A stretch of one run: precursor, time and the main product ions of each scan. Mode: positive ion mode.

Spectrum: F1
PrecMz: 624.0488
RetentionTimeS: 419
msms:
  - [289.9500, 2]
  - [331.9616, 2]
  - [351.9691, 2]
  - [393.9790, 5]
  - [413.9853, 3]
  - [415.9811, 4]
  - [455.9985, 3]
  - [476.0016, 3]
  - [478.0001, 6]
  - [540.0192, 15]
  - [541.0236, 1]
  - [558.0292, 5]
  - [622.0439, 100]
  - [624.0471, 2]

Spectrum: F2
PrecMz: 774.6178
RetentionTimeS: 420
msms:
  - [124.1238, 8]
  - [184.0775, 100]
  - [185.0816, 9]
  - [195.0061, 10]
  - [292.3058, 9]
  - [338.3081, 13]
  - [339.2961, 43]
  - [340.3014, 10]
  - [591.5383, 14]
  - [631.5765, 16]
  - [632.5851, 11]
  - [633.5939, 53]
  - [634.5931, 32]
  - [635.6006, 11]

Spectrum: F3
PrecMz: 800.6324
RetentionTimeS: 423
msms:
  - [109.1095, 5]
  - [123.1217, 8]
  - [125.0032, 9]
  - [184.0769, 100]
  - [185.0844, 5]
  - [208.0028, 6]
  - [321.3217, 4]
  - [339.2956, 5]
  - [341.3053, 5]
  - [605.5646, 7]
  - [659.6110, 30]
  - [660.6094, 18]
  - [661.6227, 20]
  - [662.6321, 10]

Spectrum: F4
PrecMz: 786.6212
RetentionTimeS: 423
msms:
  - [121.1032, 4]
  - [184.0775, 78]
  - [185.0802, 7]
  - [265.2565, 8]
  - [267.2735, 8]
  - [339.2932, 10]
  - [341.3132, 9]
  - [352.2930, 9]
  - [603.5476, 29]
  - [604.5504, 11]
  - [605.5629, 100]
  - [606.5651, 4]
  - [647.6110, 7]
  - [648.6160, 4]

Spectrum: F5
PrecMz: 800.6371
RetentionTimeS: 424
msms:
  - [123.1182, 7]
  - [184.0785, 100]
  - [185.0801, 5]
  - [208.0068, 6]
  - [264.2488, 5]
  - [321.3236, 5]
  - [339.2979, 5]
  - [397.3720, 6]
  - [603.5616, 5]
  - [605.5657, 9]
  - [659.6163, 42]
  - [660.6151, 20]
  - [661.6263, 22]
  - [662.6249, 7]

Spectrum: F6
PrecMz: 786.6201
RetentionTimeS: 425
msms:
  - [95.0876, 6]
  - [109.1039, 4]
  - [184.0775, 75]
  - [185.0817, 6]
  - [265.2595, 11]
  - [267.2759, 6]
  - [339.2970, 15]
  - [341.3124, 9]
  - [352.2923, 4]
  - [603.5469, 35]
  - [604.5511, 12]
  - [605.5643, 100]
  - [606.5695, 10]
  - [647.6119, 7]

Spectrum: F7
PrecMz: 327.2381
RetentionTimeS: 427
msms:
  - [112.1247, 12]
  - [145.1071, 19]
  - [158.9788, 16]
  - [163.1716, 13]
  - [168.0214, 12]
  - [180.1015, 13]
  - [192.8868, 14]
  - [233.9024, 17]
  - [236.9065, 12]
  - [243.8870, 15]
  - [284.2988, 24]
  - [285.1395, 14]
  - [285.2813, 20]
  - [327.2375, 100]

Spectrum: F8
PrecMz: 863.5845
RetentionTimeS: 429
msms:
  - [95.0882, 8]
  - [109.1053, 7]
  - [161.1350, 8]
  - [184.0781, 22]
  - [267.2737, 13]
  - [283.0237, 11]
  - [284.0348, 7]
  - [313.2793, 8]
  - [601.5301, 15]
  - [602.5381, 12]
  - [603.5491, 100]
  - [604.5511, 47]
  - [605.5607, 59]
  - [606.5667, 25]

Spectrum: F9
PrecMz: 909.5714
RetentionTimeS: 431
msms:
  - [184.0782, 22]
  - [260.9318, 8]
  - [273.9337, 8]
  - [283.0274, 100]
  - [284.0260, 9]
  - [341.3137, 15]
  - [498.1895, 7]
  - [605.5947, 9]
  - [627.5469, 12]
  - [628.5579, 10]
  - [649.5304, 12]
  - [650.5317, 9]
  - [651.5549, 7]
  - [909.5705, 20]

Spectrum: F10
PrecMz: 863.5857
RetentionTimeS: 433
msms:
  - [123.1200, 7]
  - [133.1060, 9]
  - [164.1563, 9]
  - [184.0778, 22]
  - [263.2443, 8]
  - [283.0262, 15]
  - [339.2937, 11]
  - [341.3148, 16]
  - [601.5418, 13]
  - [602.5393, 7]
  - [603.5511, 100]
  - [604.5560, 52]
  - [605.5670, 65]
  - [606.5748, 11]

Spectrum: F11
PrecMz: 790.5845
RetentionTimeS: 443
msms:
  - [109.1053, 5]
  - [135.1200, 4]
  - [184.0803, 10]
  - [247.2481, 3]
  - [265.2624, 10]
  - [267.2769, 6]
  - [339.2986, 7]
  - [341.3168, 5]
  - [352.2954, 8]
  - [603.5523, 10]
  - [604.5583, 4]
  - [605.5701, 100]
  - [606.5715, 41]
  - [607.5770, 9]

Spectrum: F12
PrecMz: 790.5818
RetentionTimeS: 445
msms:
  - [109.1058, 3]
  - [135.1189, 4]
  - [184.0777, 8]
  - [265.2603, 7]
  - [267.2757, 7]
  - [339.2994, 7]
  - [341.3164, 7]
  - [352.2942, 7]
  - [354.3097, 3]
  - [603.5506, 9]
  - [604.5571, 4]
  - [605.5674, 100]
  - [606.5703, 41]
  - [607.5731, 12]

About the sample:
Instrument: maXis
Sample: method: aqueous extract, maXis; run type: blank
Project: Human dataset
